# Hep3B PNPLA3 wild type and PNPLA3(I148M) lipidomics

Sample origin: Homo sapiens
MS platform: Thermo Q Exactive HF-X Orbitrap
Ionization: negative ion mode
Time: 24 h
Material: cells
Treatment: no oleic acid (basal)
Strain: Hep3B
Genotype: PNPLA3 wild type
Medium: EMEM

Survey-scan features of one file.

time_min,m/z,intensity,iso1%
11.73,734.5348,8.4e4,-
11.73,758.5792,6.8e4,-
11.73,1510.0931,6.8e4,-
11.75,1543.1649,2.6e5,104
11.75,1555.1650,1.7e5,82
11.75,798.0083,1.0e5,-
11.75,829.0107,9.1e4,-
11.75,797.1766,9.0e4,-
11.75,946.5789,5.2e4,-
11.76,927.5641,1.6e5,-
11.76,958.5338,1.1e5,-
11.76,780.5340,9.9e4,-
11.78,1581.1814,2.7e5,94
11.78,904.6081,1.8e5,-
11.78,921.5680,1.5e5,-
11.78,676.4925,1.1e5,-
11.78,828.1426,9.1e4,-
11.78,1611.1445,9.0e4,-
11.79,1574.1325,2.4e5,95
11.79,1612.1493,1.5e5,89
11.79,920.5177,9.4e4,-
11.79,828.1243,7.0e4,-
11.79,207.1491,5.0e4,-
11.80,650.4978,2.0e5,36
11.80,934.5836,9.9e4,-
11.80,736.5826,9.7e4,-
11.80,1598.1352,9.3e4,107
11.80,1607.1935,8.5e4,-
11.80,835.5728,8.1e4,-
11.80,1640.1684,7.8e4,-
11.80,829.0247,7.4e4,-
11.80,1637.1593,6.5e4,111
11.82,1536.1096,1.7e5,94
11.82,905.6110,1.5e5,-
11.82,926.5347,1.0e5,-
11.82,790.9657,8.9e4,-
11.82,790.1381,7.5e4,-
11.83,920.5645,1.9e5,-
11.83,828.4859,1.4e5,-
11.83,1545.1720,1.1e5,-
11.83,797.0812,1.0e5,-
11.83,790.1597,8.8e4,-
11.83,790.9808,7.9e4,-
11.85,731.5410,2.8e5,40
11.85,853.6281,8.5e4,-
11.85,236.1053,7.9e4,-
11.85,207.1444,6.3e4,-
11.86,810.5661,1.9e5,-
11.86,1099.2726,1.5e5,72
11.86,1486.0831,1.1e5,-
11.86,862.5972,9.8e4,-
11.86,784.1201,8.9e4,-
11.86,223.0281,6.2e4,-
11.88,708.5464,2.9e5,-
11.88,922.5792,2.9e5,-
11.88,1101.2707,1.6e5,63
11.88,1600.1475,1.4e5,81
11.88,509.4939,7.5e4,-
11.88,744.5371,7.2e4,-
11.88,203.0597,6.8e4,-
11.89,1518.1316,8.3e4,-
11.91,790.6274,1.2e5,-
11.91,1487.0865,9.1e4,-
11.92,937.5818,2.3e5,49
11.92,756.5557,2.0e5,49
11.92,1530.0529,1.4e5,83
11.92,874.5609,1.2e5,-
11.92,207.0883,9.8e4,-
11.92,1506.0521,9.4e4,106
11.92,741.4877,8.8e4,-
11.92,870.4815,7.4e4,-
11.92,748.6177,6.0e4,-
11.92,302.8273,5.9e4,-
11.92,239.0923,5.7e4,-
11.93,1548.1082,2.0e5,69
11.93,900.4984,1.5e5,-
11.93,811.5772,1.2e5,-
11.93,895.4851,1.1e5,-
11.93,878.5151,8.2e4,-
11.95,1510.0857,1.6e5,80
11.95,1519.1409,1.2e5,-
11.95,894.4820,1.1e5,-
11.95,770.7229,1.1e5,-
11.95,1538.1165,1.0e5,-
11.95,1653.0946,9.2e4,96
11.95,1556.0749,8.4e4,-
11.95,468.4504,6.7e4,-
11.95,297.1621,6.3e4,-
11.95,1522.0900,6.1e4,-
11.95,454.4345,6.0e4,-
11.96,955.5529,3.4e5,50
11.96,798.5306,1.5e5,55
11.96,672.4979,1.4e5,44
11.96,1633.1257,5.8e4,94
11.98,770.4958,1.6e5,-
11.98,979.5537,9.7e4,-
11.98,702.5844,9.2e4,-
11.98,760.5492,7.7e4,-
11.99,440.4190,9.0e4,-
11.99,294.1792,6.5e4,-
11.99,233.9303,5.4e4,-
12.01,884.5652,3.0e5,-
12.01,1539.1191,6.9e4,-
12.01,760.3885,5.4e4,-
12.01,329.0326,5.2e4,-
12.01,1587.1352,4.7e4,-
12.02,736.5508,1.5e5,-
12.02,782.4968,6.7e4,-
12.02,903.5156,5.5e4,-
12.04,807.5549,8.1e4,-
12.04,934.5840,7.6e4,-
12.04,841.6253,6.6e4,-
12.04,566.5161,5.8e4,-
12.05,796.5120,3.1e5,56
12.05,836.5830,2.1e5,60
12.05,397.3688,8.3e4,-
12.05,908.5640,7.3e4,82
12.05,221.1544,7.3e4,-
12.05,806.5557,6.4e4,-
12.06,344.9790,8.4e4,-
12.06,280.9830,6.1e4,-
12.06,858.4833,5.5e4,-
12.08,696.4884,2.1e5,61
12.08,214.1346,1.6e5,-
12.08,621.5217,8.9e4,-
12.09,846.5275,1.5e5,52
12.09,249.9779,1.2e5,-
12.09,1290.0354,9.6e4,-
12.09,864.4992,7.5e4,-
12.09,242.1757,6.4e4,-
12.11,244.9853,1.4e5,-
12.11,582.2519,1.3e5,-
12.11,888.4973,1.2e5,46
12.11,1275.7952,1.0e5,63
12.11,882.4819,9.0e4,-
12.11,608.5064,6.7e4,-
12.11,474.2859,6.6e4,-
12.11,482.3358,5.9e4,-
12.11,311.2228,5.7e4,-
12.11,650.1931,5.6e4,-
12.11,727.6012,4.6e4,-
12.11,866.5125,4.6e4,-
12.12,934.6478,1.1e5,-
12.12,578.4336,8.5e4,-
12.12,586.6305,8.4e4,-
12.12,715.6124,8.3e4,-
12.12,829.5334,7.1e4,-
12.12,892.6073,6.8e4,-
12.12,728.4863,6.4e4,-
12.12,523.5095,4.7e4,-
12.12,1566.0682,4.1e4,-
12.14,735.5200,1.5e5,-
12.14,788.5900,1.1e5,-
12.14,743.5950,1.0e5,-
12.14,1122.7162,9.0e4,83
12.14,241.9960,8.2e4,-
12.14,304.9141,6.6e4,-
12.14,312.1721,5.2e4,-
12.14,210.9687,4.5e4,-
12.14,229.1443,3.9e4,-
12.15,453.4314,1.5e5,-
12.15,786.5686,6.1e4,-
12.15,743.6336,5.0e4,-
12.15,920.5123,4.8e4,-
12.15,798.5378,4.7e4,-
12.17,762.6003,2.1e5,65
12.17,735.5820,1.7e5,-
12.17,473.2826,1.7e5,-
12.17,570.5104,1.1e5,-
12.17,737.6790,1.0e5,-
12.17,638.4983,8.3e4,-
12.17,215.1286,3.8e4,-
12.17,720.5898,3.6e4,-
12.18,761.5313,3.4e5,42
12.18,859.5907,6.0e4,-
12.18,831.6464,5.5e4,-
12.18,934.5835,4.6e4,-
12.18,905.5359,4.2e4,-
12.18,744.5975,4.2e4,-
12.18,845.5345,4.1e4,-
12.19,897.5021,8.4e4,-
12.19,964.4859,7.6e4,53
12.19,813.6389,4.4e4,-
12.19,1032.4734,4.4e4,-
12.19,221.8786,3.6e4,-
12.21,212.9788,2.7e5,-
12.21,248.9729,1.9e5,-
12.21,299.9190,1.3e5,-
12.21,719.5863,8.5e4,-
12.21,770.5743,8.0e4,-
12.21,970.5014,7.9e4,-
12.21,407.1686,6.9e4,-
12.21,952.5506,5.3e4,-
12.21,812.9613,4.3e4,-
12.21,482.4659,3.9e4,-
12.22,902.5155,2.1e5,51
12.22,880.5331,1.8e5,56
12.22,425.4002,1.6e5,-
12.22,467.4469,1.6e5,-
12.22,226.9782,1.6e5,-
